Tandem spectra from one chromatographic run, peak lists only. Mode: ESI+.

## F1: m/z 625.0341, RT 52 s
393.972:4 455.988:3 475.993:2 477.990:5 540.006:15 541.009:4 558.021:4 622.028:100 623.033:34

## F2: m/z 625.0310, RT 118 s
393.969:3 415.975:2 475.992:4 477.990:4 540.006:12 541.007:4 558.017:4 622.028:100 623.033:30

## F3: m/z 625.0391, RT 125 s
289.943:2 331.955:3 353.951:3 393.968:3 413.976:2 455.990:4 475.990:5 477.987:7 540.005:13 541.011:3 558.017:6 622.029:100 623.031:35

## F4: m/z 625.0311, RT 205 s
393.972:4 413.980:2 475.993:3 477.990:6 540.006:14 541.009:4 558.018:5 622.030:100 623.033:34

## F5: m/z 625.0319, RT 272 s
331.955:2 393.969:3 475.996:4 477.989:6 540.008:15 541.004:3 558.016:5 622.029:100 623.031:31

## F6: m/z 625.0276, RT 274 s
289.943:2 331.955:2 393.973:3 415.973:2 455.987:3 475.994:4 477.988:7 540.006:18 541.011:3 558.016:8 559.019:2 622.029:100 623.032:37

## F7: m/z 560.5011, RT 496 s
95.085:7 129.089:7 133.114:9 159.118:7 173.012:7 187.155:7 195.140:8 201.166:8 207.025:9 224.060:7 228.035:8 302.056:11 320.255:8 336.294:11 351.010:7 356.069:7 361.740:7 367.300:7 375.987:7 461.733:7 484.670:8 521.171:7 526.464:9 542.496:40 543.500:12 544.476:19 560.502:100

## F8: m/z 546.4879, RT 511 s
125.092:3 135.130:3 173.134:3 177.165:3 182.967:3 194.950:4 203.178:3 215.178:3 233.897:3 286.927:3 322.276:5 365.857:3 386.738:3 387.783:3 407.757:3 464.673:4 488.782:3 510.462:8 511.465:5 528.481:15 529.479:12 530.495:3 531.820:3 544.140:4 546.492:100

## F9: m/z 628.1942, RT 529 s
167.055:14 223.063:53 224.065:11 225.046:43 226.040:8 266.999:14 268.981:7 281.055:13 283.034:11 285.009:47 286.009:9 299.061:64 300.061:17 301.056:14 303.020:19 304.022:8 341.015:9 343.007:6 355.069:100 356.070:22 357.070:18 359.027:34 360.029:10 371.104:15 372.101:10 373.079:16 374.079:6 429.084:10

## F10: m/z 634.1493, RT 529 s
115.077:9 148.931:5 173.084:4 203.127:5 211.045:5 224.069:7 225.061:14 226.035:5 227.039:7 285.010:8 286.015:4 300.059:8 302.062:6 351.794:4 356.062:4 357.072:11 358.069:19 359.065:7 362.030:5 363.042:6 420.755:6 432.093:5 434.031:5 469.015:5 540.947:6 562.843:5 605.263:4 634.153:100

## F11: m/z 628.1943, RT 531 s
147.065:13 167.057:12 207.037:10 223.064:54 225.043:29 226.044:10 227.042:7 268.991:9 281.055:14 285.006:68 286.007:13 299.062:75 300.062:28 303.018:13 307.177:7 341.024:10 355.070:100 356.071:42 357.072:15 359.021:18 360.030:10 361.023:18 371.100:22 373.080:14 429.081:8 430.099:10 431.079:8 625.395:8

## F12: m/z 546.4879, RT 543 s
140.077:6 163.142:6 166.129:6 174.048:6 211.039:5 231.206:6 250.219:6 272.951:5 283.246:5 305.262:7 312.027:7 319.883:6 378.735:5 386.685:6 403.763:5 404.755:8 448.412:6 487.404:6 508.836:6 511.483:6 528.481:28 528.538:6 544.152:7 546.488:100

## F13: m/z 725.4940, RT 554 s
115.080:58 159.140:40 173.134:44 200.122:52 203.122:100 209.050:54 233.172:46 284.822:82 285.815:39 307.876:39 311.878:43 335.959:39 341.193:78 360.208:57 417.243:74 440.223:38 440.799:38 443.025:37 475.285:88 478.220:51 488.371:37 533.328:43 538.515:39 587.531:47 591.367:100 707.533:42 719.938:45

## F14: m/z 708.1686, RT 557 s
113.073:3 167.082:3 169.052:4 224.063:4 225.061:3 226.044:2 281.057:4 281.205:2 287.000:3 301.059:5 304.046:2 313.284:3 344.018:2 355.070:7 356.071:8 357.065:4 358.069:6 359.021:2 359.049:2 361.021:6 362.029:7 364.022:3 372.091:2 373.100:6 375.097:6 433.078:3 586.032:2 708.173:100

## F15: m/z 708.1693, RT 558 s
148.051:3 191.037:3 223.072:4 225.036:4 225.082:4 226.039:7 228.090:4 285.052:3 287.012:9 299.062:9 300.061:4 301.059:7 306.013:5 343.007:5 355.079:6 356.071:9 357.066:9 358.069:7 359.024:3 361.026:3 372.091:5 373.094:5 374.096:3 430.087:4 494.021:4 586.558:3 679.876:3 708.171:100

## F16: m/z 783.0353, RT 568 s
81.069:44 87.044:38 140.058:38 145.087:100 157.125:45 182.870:37 260.861:36 261.161:65 267.026:38 279.179:33 282.820:58 359.189:37 394.809:32 417.247:100 418.271:38 475.285:77 476.295:64 533.331:66 534.333:42 535.329:35 589.362:49 591.372:77 649.414:63 650.414:44 707.465:57 762.531:32 765.492:62 767.479:32

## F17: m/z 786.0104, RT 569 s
101.063:4 153.086:4 157.125:5 180.875:4 184.887:4 198.053:4 213.041:5 235.181:5 261.171:9 269.132:5 301.014:4 341.194:5 374.755:4 417.254:12 418.263:5 429.270:4 434.188:4 475.289:16 533.328:11 591.384:9 613.843:4 642.509:4 649.414:7 707.450:13 714.586:5 762.502:6 763.005:5 786.015:100

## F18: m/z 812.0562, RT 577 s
87.051:22 117.088:25 140.065:15 150.935:18 157.123:24 165.061:17 175.142:20 279.185:23 284.821:39 319.213:17 341.195:21 359.213:18 398.210:17 417.251:21 475.293:56 476.300:22 533.336:52 563.806:18 587.676:17 591.370:100 592.366:23 649.420:35 650.434:17 707.456:55 708.467:18 765.497:16 791.536:34 792.025:28

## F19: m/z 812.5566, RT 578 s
115.072:27 117.088:29 138.907:23 157.120:45 175.133:33 176.133:25 198.885:29 200.120:47 206.138:27 285.823:26 305.240:24 340.073:33 342.189:26 359.202:67 417.249:46 418.263:28 475.286:56 476.285:33 533.330:46 534.346:44 544.640:25 591.381:100 592.364:34 649.413:36 676.976:25 707.454:30 806.503:37 810.638:37

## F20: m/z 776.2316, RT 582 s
167.055:15 223.063:35 224.062:7 225.045:21 227.035:9 281.052:10 285.010:30 297.083:12 299.062:68 300.062:20 301.062:15 303.021:14 341.021:11 355.071:100 356.073:32 357.067:22 358.076:5 359.029:60 360.031:21 361.027:10 371.102:28 372.101:10 373.080:14 415.038:5 429.090:24 430.086:16 445.119:8 447.122:5

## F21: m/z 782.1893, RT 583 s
174.073:5 225.041:8 225.066:7 226.051:5 284.818:5 285.007:5 289.001:5 291.789:4 299.077:6 300.063:16 301.064:5 302.059:7 303.062:4 343.018:5 355.068:9 356.083:9 357.071:14 358.076:11 359.029:8 360.027:9 361.027:13 373.096:9 375.080:5 430.090:6 431.089:9 432.086:8 559.130:4 782.187:100

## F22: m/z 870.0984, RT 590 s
157.126:43 175.135:40 200.130:31 215.161:42 233.172:67 258.161:38 279.178:32 284.817:30 291.216:32 341.190:37 417.247:56 418.253:37 475.288:87 476.284:34 515.315:33 533.330:85 534.326:35 589.365:35 591.377:100 592.388:36 649.413:73 650.415:32 707.457:74 708.459:58 765.501:80 823.549:62 824.559:28 825.550:28

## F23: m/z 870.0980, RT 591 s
115.075:30 157.120:28 175.131:30 176.138:20 215.162:46 273.201:17 279.182:18 341.192:17 349.266:19 359.207:32 417.246:47 462.303:17 475.285:91 531.306:28 533.330:51 534.340:54 591.378:100 592.396:20 649.413:57 650.429:18 707.461:71 708.454:17 765.500:85 766.502:37 823.546:34 824.540:26 850.053:16 870.095:25

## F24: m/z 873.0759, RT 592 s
87.044:6 115.079:4 117.090:6 197.113:4 200.119:4 261.168:8 279.168:4 363.161:4 417.243:11 418.283:4 457.279:4 461.303:4 475.294:16 533.334:8 534.331:10 573.359:4 591.373:9 592.449:4 649.405:14 650.421:4 707.452:5 708.449:11 747.466:4 765.486:12 823.534:14 825.556:4 871.107:5 873.075:100

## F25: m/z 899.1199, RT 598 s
87.044:38 101.094:30 115.074:23 175.132:40 203.123:24 215.176:26 233.178:31 359.213:32 360.214:32 417.245:69 429.288:26 475.285:94 476.299:22 533.331:71 589.384:25 591.372:71 592.378:23 649.417:100 650.420:41 705.454:27 707.448:36 708.467:46 709.455:25 765.515:60 823.537:87 824.538:37 881.577:22 899.116:32

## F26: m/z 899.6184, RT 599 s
87.047:29 117.091:39 157.121:46 197.117:25 203.129:54 213.155:24 221.136:27 233.170:43 255.160:25 258.161:24 264.187:30 279.180:23 359.205:28 417.244:67 418.253:23 475.289:100 533.328:63 591.377:91 649.413:43 651.417:33 707.458:36 708.453:49 765.495:34 823.544:70 824.531:47 881.581:48 882.580:31 899.630:44

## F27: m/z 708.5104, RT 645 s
205.106:2 280.047:2 383.141:3 402.182:2 423.774:3 439.204:13 440.212:5 495.266:100 495.360:3 496.268:29 551.330:92 551.411:3 552.331:28 553.325:5 554.305:2 607.390:100 608.390:40 609.395:12 610.385:3 663.454:58 664.455:25 665.454:10 705.465:2 705.789:3 708.509:4

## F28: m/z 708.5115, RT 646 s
137.056:2 205.059:2 286.215:2 374.150:2 383.141:4 439.205:18 440.207:4 495.264:68 496.265:20 497.274:4 538.253:2 551.327:100 552.334:21 553.335:6 607.391:59 608.393:25 609.390:9 663.450:41 664.459:21 665.464:3 706.489:3

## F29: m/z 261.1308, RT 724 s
80.951:7 112.034:4 121.054:5 128.055:7 132.071:5 158.055:4 158.099:5 161.067:5 161.093:5 163.110:6 167.071:9 184.886:5 200.088:5 201.114:4 202.111:4 204.136:4 214.120:4 217.173:5 242.861:4 261.130:100

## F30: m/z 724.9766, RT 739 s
121.966:3 582.016:14 602.024:5 617.947:2 619.934:2 637.943:2 663.940:4 681.959:13 683.953:21 684.956:4 685.953:7 701.961:100 702.961:15 703.960:38 704.956:3 705.978:2 711.952:16 712.958:3 713.959:6 724.978:6

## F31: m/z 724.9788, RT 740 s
129.100:2 582.020:11 602.021:8 637.943:5 663.946:4 681.952:8 682.953:3 683.947:21 684.955:3 685.948:8 686.956:2 701.962:100 702.962:15 703.959:40 704.950:5 711.953:15 712.971:3 713.956:7 724.970:3

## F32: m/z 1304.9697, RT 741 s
214.922:2 230.894:3 681.959:3 683.950:19 684.946:3 685.946:9 701.962:100 702.960:18 703.959:45 704.955:7 711.958:12 712.954:2 713.976:4 1304.969:12

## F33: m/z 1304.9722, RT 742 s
681.958:3 683.952:23 684.960:2 685.954:8 686.952:3 701.962:100 702.967:11 703.959:40 704.961:5 711.955:10 712.966:3 713.953:7 1304.971:23

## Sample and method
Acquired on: impact
Sample: method: C18 RP-UHPLC, Bruker Maxis Impact, positive ESI; run type: blank
Data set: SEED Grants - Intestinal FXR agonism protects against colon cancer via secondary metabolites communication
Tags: SEED Grants, Mouse, GNPS, Metabolomics
